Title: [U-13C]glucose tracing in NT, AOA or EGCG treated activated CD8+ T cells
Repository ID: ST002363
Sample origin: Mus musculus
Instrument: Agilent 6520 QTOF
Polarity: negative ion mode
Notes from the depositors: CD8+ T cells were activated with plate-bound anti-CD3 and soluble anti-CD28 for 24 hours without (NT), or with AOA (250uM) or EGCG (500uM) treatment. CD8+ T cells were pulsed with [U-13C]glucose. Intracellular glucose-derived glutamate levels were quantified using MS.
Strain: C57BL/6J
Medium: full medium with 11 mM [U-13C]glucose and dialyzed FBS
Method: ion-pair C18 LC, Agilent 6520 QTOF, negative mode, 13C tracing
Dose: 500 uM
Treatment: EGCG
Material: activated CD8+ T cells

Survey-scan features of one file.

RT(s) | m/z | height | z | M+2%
299 | 135.029 | 3.6e3 | - | -
300 | 139.042 | 3.7e3 | - | -
300 | 226.986 | 1.5e3 | - | -
301 | 299.006 | 1.2e3 | - | -
301 | 115.019 | 1.1e3 | - | -
302 | 526.250 | 4.2e3 | - | -
302 | 982.992 | 1.4e3 | - | -
302 | 527.262 | 1.7e3 | - | -
304 | 522.282 | 1.3e3 | 1 | -
304 | 226.983 | 1.4e3 | - | -
304 | 528.256 | 2.1e3 | - | -
304 | 529.258 | 1.2e3 | - | -
305 | 138.971 | 2.9e3 | - | -
306 | 271.057 | 4.1e3 | 1 | -
306 | 294.995 | 1.6e3 | - | -
306 | 296.994 | 2.6e3 | - | -
307 | 243.062 | 2.7e3 | 1 | -
307 | 151.026 | 2.1e3 | - | -
307 | 96.968 | 1.1e3 | - | -
307 | 299.008 | 1.2e3 | - | -
308 | 296.998 | 2.3e3 | - | -
310 | 1034.993 | 1.3e3 | 1 | -
310 | 69.069 | 1.3e3 | - | -
310 | 168.065 | 2.6e3 | - | -
310 | 114.014 | 2.6e3 | - | -
310 | 115.020 | 1.2e3 | - | -
311 | 204.037 | 2.7e3 | - | -
311 | 168.066 | 2.0e3 | - | -
311 | 136.862 | 1.4e3 | - | -
311 | 206.102 | 1.9e3 | - | -
311 | 144.075 | 1.4e3 | - | -
312 | 146.082 | 3.6e3 | 1 | -
312 | 198.071 | 2.3e3 | - | -
312 | 248.080 | 1.8e3 | 2 | -
313 | 111.009 | 2.1e3 | - | -
313 | 203.081 | 1.9e3 | - | -
313 | 114.014 | 1.9e3 | - | -
313 | 144.077 | 2.6e3 | - | -
314 | 164.071 | 2.7e3 | - | -
314 | 180.055 | 2.0e3 | - | -
317 | 174.839 | 1.4e3 | - | -
317 | 225.019 | 1.4e3 | - | -
318 | 650.331 | 1.3e3 | 1 | -
318 | 648.314 | 1.3e3 | 1 | -
319 | 624.314 | 1.8e3 | 1 | -
319 | 646.302 | 1.1e3 | 1 | -
319 | 164.071 | 1.5e3 | - | -
320 | 134.866 | 3.7e3 | - | -
321 | 957.973 | 4.1e3 | - | -
321 | 136.864 | 1.5e3 | - | -
321 | 113.990 | 1.9e3 | - | -
322 | 248.974 | 3.1e3 | - | -
323 | 225.020 | 1.9e3 | - | -
323 | 129.994 | 1.3e3 | - | -
323 | 132.867 | 3.7e3 | - | -
323 | 460.177 | 3.4e3 | 1 | -
323 | 602.332 | 3.1e3 | - | -
323 | 599.322 | 2.8e3 | - | -
323 | 462.183 | 2.5e3 | 1 | -
323 | 134.046 | 2.1e3 | - | -
323 | 464.190 | 1.2e3 | - | -
324 | 164.836 | 3.3e3 | - | -
324 | 227.014 | 2.1e3 | - | -
324 | 620.297 | 2.0e3 | - | -
324 | 130.956 | 1.2e3 | - | -
325 | 600.320 | 2.4e3 | 1 | -
325 | 208.935 | 2.6e3 | - | -
325 | 172.842 | 1.5e3 | - | -
325 | 210.932 | 1.4e3 | - | -
325 | 215.033 | 1.4e3 | - | -
326 | 174.841 | 1.3e3 | - | -
326 | 168.024 | 1.2e3 | - | -
326 | 201.802 | 2.0e3 | - | -
330 | 186.918 | 2.3e3 | - | -
330 | 1305.817 | 2.1e3 | 1 | 58
330 | 700.364 | 1.4e3 | - | -
330 | 564.517 | 1.2e3 | - | -
330 | 930.157 | 4.0e3 | - | -
330 | 552.500 | 3.1e3 | - | -
330 | 786.289 | 2.9e3 | - | -
330 | 638.435 | 1.4e3 | - | -
330 | 929.156 | 1.4e3 | - | -
330 | 744.324 | 1.3e3 | - | -
330 | 1041.060 | 1.3e3 | - | -
330 | 1379.750 | 1.1e3 | - | -
331 | 776.298 | 4.1e3 | 1 | -
331 | 412.623 | 3.0e3 | - | -
331 | 932.155 | 2.9e3 | 1 | 62
331 | 1301.820 | 2.8e3 | 1 | -
331 | 998.096 | 2.2e3 | - | -
331 | 1012.086 | 1.7e3 | - | -
331 | 1233.883 | 1.5e3 | - | -
331 | 1155.953 | 1.5e3 | - | -
331 | 1042.056 | 1.3e3 | 1 | 75
331 | 1149.962 | 1.2e3 | 1 | -
331 | 1375.753 | 1.2e3 | 1 | 108
331 | 965.129 | 1.1e3 | - | -
331 | 1225.890 | 3.8e3 | 1 | 108
331 | 636.422 | 3.4e3 | - | -
331 | 1229.884 | 3.1e3 | 1 | 75
331 | 817.260 | 2.7e3 | - | -
331 | 562.492 | 2.6e3 | - | -
331 | 1223.892 | 2.6e3 | 1 | -
331 | 1299.823 | 2.5e3 | 1 | -
331 | 818.258 | 2.4e3 | - | -
331 | 819.258 | 2.4e3 | 1 | 55
331 | 860.221 | 2.2e3 | - | -
331 | 926.161 | 2.1e3 | 1 | -
331 | 1151.958 | 1.7e3 | 1 | 110
331 | 114.894 | 1.6e3 | - | -
331 | 1297.824 | 1.5e3 | - | -
331 | 815.264 | 1.3e3 | - | -
331 | 340.723 | 1.2e3 | - | -
331 | 774.301 | 1.2e3 | - | -
331 | 188.826 | 1.2e3 | - | -
331 | 1221.891 | 1.1e3 | - | -
331 | 852.226 | 4.1e3 | - | -
331 | 338.690 | 3.4e3 | - | -
331 | 928.160 | 3.3e3 | - | -
331 | 1303.818 | 3.1e3 | 1 | -
331 | 626.432 | 2.1e3 | - | -
331 | 816.259 | 2.0e3 | - | -
331 | 488.563 | 1.8e3 | - | -
331 | 850.232 | 1.7e3 | - | -
331 | 966.124 | 1.6e3 | 1 | 90
331 | 638.429 | 1.5e3 | - | -
331 | 564.511 | 1.4e3 | - | -
331 | 931.157 | 1.3e3 | - | -
331 | 743.327 | 1.3e3 | - | -
331 | 712.359 | 2.0e3 | - | -
331 | 188.916 | 1.1e3 | - | -
332 | 199.804 | 1.2e3 | - | -
335 | 568.520 | 1.8e3 | - | -
335 | 494.587 | 1.7e3 | - | -
335 | 179.056 | 1.6e3 | - | -
335 | 562.503 | 1.4e3 | - | -
335 | 342.727 | 2.8e3 | - | -
335 | 640.455 | 2.0e3 | - | -
335 | 714.388 | 2.0e3 | - | -
335 | 718.383 | 1.4e3 | - | -
335 | 934.161 | 1.2e3 | 1 | -
335 | 1016.107 | 1.2e3 | - | -
335 | 340.729 | 2.1e3 | - | -
335 | 566.522 | 2.1e3 | - | -
335 | 344.724 | 2.1e3 | - | -
335 | 638.453 | 1.7e3 | - | -
335 | 416.659 | 1.6e3 | - | -
335 | 790.317 | 1.6e3 | - | -
335 | 1014.108 | 1.5e3 | - | -
335 | 488.586 | 1.3e3 | - | -
336 | 120.928 | 3.3e3 | - | -
336 | 492.589 | 2.5e3 | - | -
336 | 716.385 | 1.7e3 | - | -
336 | 788.312 | 1.7e3 | - | -
336 | 638.448 | 1.5e3 | - | -
336 | 792.316 | 1.4e3 | - | -
336 | 864.249 | 1.4e3 | - | -
336 | 816.268 | 1.3e3 | - | -
336 | 490.592 | 2.5e3 | - | -
336 | 268.794 | 2.5e3 | - | -
336 | 266.797 | 2.0e3 | - | -
336 | 642.453 | 1.8e3 | - | -
336 | 1012.104 | 1.9e3 | 1 | -
337 | 786.301 | 2.1e3 | 1 | -
337 | 418.657 | 1.4e3 | - | -
337 | 862.243 | 1.3e3 | - | -
337 | 644.450 | 1.1e3 | - | -
337 | 564.523 | 2.1e3 | - | -
337 | 712.371 | 1.5e3 | - | -
338 | 932.155 | 1.9e3 | - | -
338 | 205.946 | 1.8e3 | - | -
338 | 132.012 | 3.9e3 | - | -
338 | 205.944 | 1.9e3 | - | -
339 | 488.556 | 1.5e3 | - | -
339 | 712.353 | 1.3e3 | - | -
340 | 562.489 | 1.8e3 | - | -
341 | 540.520 | 1.2e3 | - | -
341 | 316.724 | 2.2e3 | - | -
341 | 242.791 | 1.2e3 | - | -
341 | 318.722 | 1.9e3 | - | -
341 | 314.727 | 1.5e3 | - | -
344 | 201.802 | 1.6e3 | - | -
345 | 134.864 | 1.4e3 | - | -
346 | 179.055 | 2.4e3 | - | -
346 | 134.890 | 1.2e3 | - | -
346 | 958.978 | 1.2e3 | - | -
347 | 217.030 | 1.5e3 | - | -
347 | 164.836 | 3.9e3 | - | -
348 | 248.973 | 2.2e3 | - | -
348 | 132.867 | 1.3e3 | - | -
348 | 134.892 | 1.4e3 | - | -
348 | 215.032 | 3.6e3 | - | -
348 | 1033.992 | 1.2e3 | - | -
348 | 226.982 | 1.2e3 | - | -
351 | 450.693 | 2.4e3 | - | -
351 | 906.351 | 1.3e3 | - | -
351 | 160.915 | 1.2e3 | - | -
352 | 508.640 | 2.5e3 | - | -
352 | 997.286 | 1.8e3 | - | -
352 | 1236.105 | 1.4e3 | - | -
